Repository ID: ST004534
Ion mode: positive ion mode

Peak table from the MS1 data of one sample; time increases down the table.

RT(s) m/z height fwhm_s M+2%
5 328.341 1.6e4 4 -
5 306.205 1.7e4 6 -
7 305.087 1.4e4 4 -
8 334.920 1.7e4 5 -
8 315.215 1.5e4 5 -
8 336.264 1.4e4 3 -
10 332.232 1.7e4 4 -
10 303.195 5.0e4 5 -
10 327.914 1.8e4 3 -
12 368.315 1.2e5 9 -
12 371.126 1.1e5 9 -
12 397.309 8.6e4 9 -
12 398.331 6.2e4 9 -
12 391.317 5.7e4 9 -
12 385.235 5.5e4 9 -
12 379.299 5.1e4 9 -
12 366.838 4.7e4 9 -
12 363.326 4.2e4 9 -
12 390.277 3.4e4 9 -
12 390.372 3.3e4 9 -
12 367.265 3.0e4 9 -
12 387.402 2.7e4 9 -
12 394.351 2.7e4 9 -
12 394.404 2.5e4 9 -
12 350.268 2.3e4 9 -
13 369.326 1.1e5 9 -
13 365.265 1.1e5 9 -
13 372.259 1.0e5 9 -
13 370.330 8.9e4 9 -
13 364.259 7.5e4 9 -
13 372.101 6.5e4 9 -
13 395.293 5.4e4 9 -
13 364.964 5.4e4 9 -
13 381.352 4.7e4 9 -
13 359.293 4.3e4 9 -
13 366.321 4.2e4 9 -
13 382.404 4.0e4 9 -
13 375.287 3.8e4 9 -
13 399.114 3.4e4 9 -
13 380.927 2.7e4 9 -
